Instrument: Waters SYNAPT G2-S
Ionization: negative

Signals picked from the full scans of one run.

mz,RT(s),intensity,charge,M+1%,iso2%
405.191,619,6.5e2,-,-,-
159.892,619,4.0e2,-,-,-
216.888,619,1.7e2,-,-,-
118.933,620,4.9e2,-,-,-
96.960,620,2.5e2,-,-,-
172.958,620,1.9e2,-,-,-
135.894,620,1.8e2,-,-,-
419.210,620,1.6e2,-,-,-
405.065,621,2.7e2,-,-,-
281.249,621,2.2e2,-,-,-
375.181,622,4.6e2,-,-,-
383.224,622,4.0e2,-,-,-
224.061,622,2.3e2,-,-,-
447.111,623,4.5e2,-,-,-
306.918,623,3.0e2,-,-,-
477.122,623,2.1e2,-,-,-
771.637,623,2.0e2,-,-,-
271.228,624,5.5e2,-,-,-
449.217,624,4.1e2,-,-,-
178.903,624,2.0e2,-,-,-
287.614,625,3.7e2,-,-,-
400.830,625,2.4e2,-,-,-
297.151,626,4.2e2,-,-,-
273.881,626,2.6e2,-,-,-
330.582,626,2.4e2,-,-,-
143.924,626,1.7e2,-,-,-
482.294,626,1.3e2,-,-,-
269.212,628,7.0e2,-,-,-
392.170,628,1.4e2,-,-,-
289.615,629,3.3e2,-,-,-
350.207,629,2.6e2,-,-,-
415.084,629,2.0e2,-,-,-
295.227,630,5.0e2,-,-,-
267.157,630,4.7e2,-,-,-
283.227,630,3.1e2,-,-,-
614.819,630,2.3e2,-,-,-
367.240,630,1.8e2,-,-,-
258.586,631,3.1e2,-,-,-
470.286,632,3.7e2,-,-,-
464.282,632,2.4e2,-,-,-
125.097,632,2.0e2,-,-,-
149.994,632,2.0e2,-,-,-
232.925,632,1.3e2,-,-,-
513.303,633,4.3e2,-,-,-
504.769,633,2.4e2,-,-,-
309.191,634,6.7e2,-,-,-
323.221,634,2.8e2,-,-,-
146.967,634,2.8e2,-,-,-
391.251,634,2.7e2,-,-,-
238.930,634,2.3e2,-,-,-
383.225,635,2.7e2,-,-,-
174.886,635,1.5e2,-,-,-
289.620,636,4.8e2,-,-,-
427.249,636,2.0e2,-,-,-
315.254,636,1.8e2,-,-,-
238.912,636,1.7e2,-,-,-
405.064,636,1.6e2,-,-,-
423.222,637,4.4e2,-,-,-
271.225,637,3.2e2,-,-,-
178.903,637,2.1e2,-,-,-
513.308,639,6.1e2,-,-,-
281.620,639,4.8e2,-,-,-
161.935,639,2.0e2,-,-,-
443.117,640,2.6e2,-,-,-
227.201,640,2.4e2,-,-,-
521.143,640,1.9e2,-,-,-
101.925,641,1.8e2,-,-,-
539.159,641,1.6e2,-,-,-
645.529,641,1.3e2,-,-,-
349.240,642,3.1e2,-,-,-
222.842,643,4.8e2,-,-,-
308.097,643,3.9e2,-,-,-
295.185,643,2.6e2,-,-,-
696.547,643,1.5e2,-,-,-
263.131,644,3.7e2,-,-,-
849.668,644,3.2e2,-,-,-
129.976,644,2.4e2,-,-,-
437.220,644,2.4e2,-,-,-
254.851,644,1.9e2,-,-,-
419.208,645,4.3e2,-,-,-
305.206,645,3.9e2,-,-,-
173.082,645,2.5e2,-,-,-
271.228,645,2.2e2,-,-,-
137.024,645,1.9e2,-,-,-
924.648,645,1.4e2,-,-,-
439.376,646,3.1e2,-,-,-
393.169,646,2.6e2,-,-,-
477.322,646,2.5e2,-,-,-
306.199,646,2.2e2,-,-,-
681.526,646,1.7e2,-,-,-
906.625,646,1.6e2,-,-,-
383.211,647,2.2e2,-,-,-
514.282,650,6.5e2,-,-,-
209.079,650,4.2e2,-,-,-
831.646,650,3.6e2,-,-,-
275.884,650,2.1e2,-,-,-
396.246,651,3.5e2,-,-,-
403.123,651,2.8e2,-,-,-
232.924,651,2.3e2,-,-,-
872.677,651,1.6e2,-,-,-
119.947,651,1.6e2,-,-,-
908.634,651,1.4e2,-,-,-
200.857,652,5.1e2,-,-,-
309.144,652,4.9e2,-,-,-
341.195,652,4.3e2,-,-,-
323.219,652,3.1e2,-,-,-
335.223,652,2.9e2,-,-,-
878.597,652,2.3e2,-,-,-
96.960,652,2.0e2,-,-,-
311.201,653,6.5e2,-,-,-
257.213,653,4.9e2,-,-,-
465.321,653,3.3e2,-,-,-
196.984,653,2.3e2,-,-,-
831.653,654,4.8e2,-,-,-
139.930,654,2.5e2,-,-,-
343.155,654,2.1e2,-,-,-
166.062,654,1.9e2,-,-,-
771.635,655,3.7e2,1,56,-
101.934,655,3.0e2,-,-,-
365.231,655,2.1e2,-,-,-
287.610,655,2.0e2,-,-,-
461.126,655,1.8e2,-,-,-
358.771,655,1.7e2,-,-,-
695.542,655,1.6e2,-,-,-
604.789,655,1.4e2,-,-,-
276.172,656,7.2e2,-,-,-
305.195,656,6.6e2,-,-,-
353.217,656,5.2e2,-,-,-
540.298,656,2.8e2,-,-,-
584.230,656,2.4e2,-,-,-
179.901,656,1.6e2,-,-,-
267.155,656,1.6e2,-,-,-
371.186,657,6.1e2,-,-,-
200.860,657,3.4e2,-,-,-
489.207,657,3.1e2,-,-,-
849.660,657,2.2e2,-,-,-
232.922,657,2.1e2,-,-,-
433.094,657,1.6e2,-,-,-
493.333,658,5.5e2,-,-,-
208.072,658,2.6e2,-,-,-
284.875,658,1.6e2,-,-,-
515.287,659,3.6e2,-,-,-
177.895,661,2.8e2,-,-,-
183.012,661,2.6e2,-,-,-
439.379,662,3.4e2,-,-,-
327.183,662,3.3e2,-,-,-
377.271,662,3.0e2,-,-,-
363.219,662,2.7e2,-,-,-
277.164,662,2.6e2,-,-,-
389.197,662,2.5e2,-,-,-
480.847,662,2.2e2,-,-,-
383.208,662,1.8e2,-,-,-
432.187,663,4.5e2,1,30,-
514.281,663,2.6e2,-,-,-
97.932,664,4.1e2,-,-,-
407.185,664,3.3e2,-,-,-
543.315,665,5.8e2,-,-,-
443.115,665,3.7e2,-,-,-
400.830,665,3.5e2,-,-,-
432.193,666,6.8e2,-,-,-
920.713,666,3.1e2,-,-,-
176.928,666,2.8e2,-,-,-
281.623,666,2.7e2,-,-,-
129.976,666,2.5e2,-,-,-
353.225,666,1.9e2,-,-,-
144.925,667,4.6e2,-,-,-
323.215,667,3.7e2,-,-,-
826.673,667,3.5e2,-,-,-
681.528,667,3.5e2,-,-,-
771.624,667,2.5e2,-,-,-
178.902,667,2.4e2,-,-,-
149.995,667,2.2e2,-,-,-
479.118,667,1.9e2,-,-,-
146.983,667,1.6e2,-,-,-
192.911,668,5.9e2,-,-,-
484.300,668,3.3e2,-,-,-
352.859,668,2.8e2,-,-,-
315.180,668,2.4e2,-,-,-
491.138,668,1.5e2,-,-,-
614.820,668,1.5e2,-,-,-
273.882,669,4.3e2,-,-,-
491.319,669,3.5e2,-,-,-
196.910,669,3.1e2,-,-,-
215.129,669,2.4e2,-,-,-
207.069,669,1.9e2,-,-,-
408.191,669,1.7e2,-,-,-
397.226,670,4.9e2,-,-,-
494.336,670,4.3e2,-,-,-
367.217,670,3.5e2,-,-,-
146.965,670,3.1e2,-,-,-
258.083,670,2.6e2,-,-,-
139.928,670,2.5e2,-,-,-
137.892,670,2.5e2,-,-,-
653.499,670,2.3e2,-,-,-
906.629,670,1.9e2,-,-,-
832.660,672,4.0e2,-,-,-
478.844,672,2.6e2,-,-,-
771.639,672,2.5e2,-,-,-
695.542,672,2.4e2,-,-,-
266.853,672,2.4e2,-,-,-
615.375,672,1.5e2,-,-,-
493.334,673,7.2e2,-,-,-
527.323,673,5.4e2,-,-,-
377.273,673,3.9e2,-,-,-
400.734,673,3.3e2,-,-,-
341.204,673,2.9e2,-,-,-
561.143,673,2.3e2,-,-,-
132.899,673,1.6e2,-,-,-
740.564,674,4.6e2,1,55,-
330.912,674,3.3e2,-,-,-
536.804,674,2.2e2,-,-,-
201.850,674,2.2e2,-,-,-
84.939,674,1.7e2,-,-,-
338.795,674,1.3e2,-,-,-
831.656,675,4.9e2,-,-,-
102.957,675,3.9e2,-,-,-
433.096,675,2.7e2,-,-,-
403.123,675,2.4e2,-,-,-
277.164,675,2.4e2,-,-,-
208.825,675,2.3e2,-,-,-
363.223,675,1.9e2,-,-,-
504.770,675,1.8e2,-,-,-
398.902,675,1.5e2,-,-,-
233.925,675,1.5e2,-,-,-
338.208,676,5.0e2,-,-,-
358.769,676,3.1e2,-,-,-
301.809,676,2.4e2,-,-,-
119.947,676,2.3e2,-,-,-
458.694,676,2.0e2,-,-,-
237.872,676,1.8e2,-,-,-
776.543,676,1.8e2,-,-,-
294.864,676,1.8e2,-,-,-
653.401,677,5.5e2,-,-,-
786.567,677,3.1e2,-,-,-
254.828,677,3.1e2,-,-,-
323.204,677,3.0e2,-,-,-
405.064,677,3.0e2,-,-,-
461.126,677,2.8e2,-,-,-
521.150,677,2.7e2,-,-,-
183.012,677,2.4e2,-,-,-
228.942,677,2.1e2,-,-,-
239.064,677,2.1e2,-,-,-
221.084,677,2.0e2,-,-,-
435.310,678,6.5e2,-,-,-
276.171,678,6.0e2,-,-,-
281.248,678,4.6e2,-,-,-
339.183,678,3.9e2,-,-,-
143.924,678,3.7e2,-,-,-
214.914,678,2.6e2,-,-,-
478.678,678,2.1e2,-,-,-
681.292,679,6.3e2,-,-,-
335.225,679,5.0e2,-,-,-
173.082,679,4.4e2,-,-,-
277.147,679,4.2e2,-,-,-
397.330,679,3.2e2,-,-,-
333.134,679,3.1e2,-,-,-
431.162,679,3.0e2,-,-,-
681.531,679,3.0e2,1,62,-
491.310,679,2.8e2,-,-,-
269.211,679,2.3e2,-,-,-
334.844,679,2.2e2,-,-,-
241.216,679,2.2e2,-,-,-
335.187,679,1.9e2,-,-,-
441.274,679,1.8e2,-,-,-
308.095,679,1.7e2,-,-,-
264.856,680,6.2e2,-,-,-
466.306,680,5.5e2,-,-,-
474.287,680,3.7e2,-,-,-
239.835,680,3.6e2,-,-,-
344.873,680,2.7e2,-,-,-
284.841,680,2.5e2,-,-,-
479.117,680,2.2e2,-,-,-
396.761,680,1.8e2,-,-,-
309.144,680,1.8e2,-,-,-
322.814,680,1.5e2,-,-,-
200.851,681,7.1e2,-,-,-
232.924,681,6.7e2,-,-,-
197.856,681,3.5e2,-,-,-
449.294,681,2.0e2,-,-,-
316.780,681,1.7e2,-,-,-
328.012,681,1.4e2,-,-,-
118.933,683,4.8e2,-,-,-
238.932,683,3.6e2,-,-,-
157.011,683,3.5e2,-,-,-
692.535,683,3.0e2,-,-,-
903.581,683,2.0e2,-,-,-
249.115,683,1.8e2,-,-,-
332.843,684,5.4e2,-,-,-
645.529,684,4.2e2,-,-,-
306.918,684,4.0e2,-,-,-
196.869,684,4.0e2,-,-,-
216.887,684,3.8e2,-,-,-
159.894,684,3.7e2,-,-,-
284.267,684,3.7e2,-,-,-
284.875,684,2.9e2,-,-,-
138.910,684,2.5e2,-,-,-
310.177,684,2.5e2,-,-,-
444.303,684,2.1e2,-,-,-
365.236,685,5.2e2,-,-,-
263.132,685,5.0e2,-,-,-
323.217,685,3.3e2,-,-,-
267.154,685,3.2e2,-,-,-
463.310,685,3.1e2,-,-,-
509.168,685,2.9e2,-,-,-
254.906,685,2.4e2,-,-,-
322.893,685,2.2e2,-,-,-
171.948,685,1.6e2,-,-,-
210.822,685,1.6e2,-,-,-
313.237,685,1.3e2,-,-,-
280.166,686,4.9e2,-,-,-
368.796,686,3.8e2,-,-,-
409.243,686,3.1e2,-,-,-
256.825,686,2.8e2,-,-,-
121.030,686,2.8e2,-,-,-
478.847,686,2.6e2,-,-,-
352.863,686,2.2e2,-,-,-
693.533,686,2.2e2,-,-,-
519.369,686,1.8e2,-,-,-
419.315,687,5.7e2,-,-,-
423.230,687,4.4e2,-,-,-
874.695,687,4.3e2,-,-,-
235.101,687,4.0e2,-,-,-
263.129,687,3.4e2,-,-,-
367.212,687,3.3e2,-,-,-
593.326,687,2.6e2,-,-,-
282.027,687,2.6e2,-,-,-
358.768,687,2.5e2,-,-,-
146.984,687,2.4e2,-,-,-
759.616,687,2.3e2,-,-,-
309.003,687,2.2e2,-,-,-
826.670,687,2.1e2,-,-,-
466.886,687,2.0e2,-,-,-
546.834,687,1.7e2,-,-,-
541.336,687,1.7e2,-,-,-
174.864,687,1.4e2,-,-,-
365.229,688,4.0e2,-,-,-
425.363,688,3.9e2,-,-,-
295.174,688,3.5e2,-,-,-
471.331,688,3.4e2,-,-,-
449.321,688,3.2e2,-,-,-
275.888,688,2.8e2,-,-,-
249.117,688,2.0e2,-,-,-
305.209,688,1.8e2,-,-,-
409.259,688,1.8e2,-,-,-
723.575,688,1.7e2,-,-,-
399.274,688,1.6e2,-,-,-
369.299,689,5.5e2,-,-,-
323.221,689,5.1e2,-,-,-
197.991,689,2.5e2,-,-,-
436.784,689,2.5e2,-,-,-
276.854,689,2.2e2,-,-,-
382.232,689,2.0e2,-,-,-
478.679,689,1.4e2,-,-,-
267.144,690,5.5e2,-,-,-
258.845,690,4.4e2,-,-,-
910.676,690,3.7e2,-,-,-
171.139,690,2.5e2,-,-,-
831.649,690,2.4e2,-,-,-
299.223,690,2.3e2,-,-,-
607.350,690,1.6e2,-,-,-
873.699,691,6.4e2,-,-,-
919.704,691,5.9e2,-,-,-
154.947,691,5.6e2,-,-,-
325.277,691,2.4e2,-,-,-
276.887,691,2.0e2,-,-,-
201.112,691,1.7e2,-,-,-
295.157,692,6.5e2,-,-,-
161.936,692,4.7e2,-,-,-
475.198,692,3.0e2,-,-,-
89.025,692,2.8e2,-,-,-
353.342,692,2.6e2,-,-,-
379.159,692,2.5e2,-,-,-
383.209,692,1.7e2,-,-,-
472.332,692,1.6e2,-,-,-
599.377,694,5.0e2,-,-,-
254.851,694,4.9e2,-,-,-
277.067,694,4.0e2,-,-,-
383.188,694,2.4e2,-,-,-
119.947,694,2.3e2,-,-,-
384.936,694,1.7e2,-,-,-
453.392,694,1.5e2,-,-,-
911.677,695,2.8e2,1,60,-
351.251,695,2.5e2,-,-,-
240.929,695,1.9e2,-,-,-
208.922,695,1.7e2,-,-,-
415.320,696,3.1e2,-,-,-
144.046,696,2.5e2,-,-,-
239.912,696,2.3e2,-,-,-
240.871,696,1.9e2,-,-,-
491.340,697,2.8e2,-,-,-
184.916,697,2.1e2,-,-,-
433.093,697,2.0e2,-,-,-
695.541,697,1.8e2,-,-,-
201.038,697,1.7e2,-,-,-
920.712,698,5.8e2,-,-,-
691.533,698,4.5e2,-,-,-
195.065,698,4.2e2,-,-,-
285.242,698,4.1e2,-,-,-
572.351,698,3.8e2,-,-,-
228.943,698,3.4e2,-,-,-
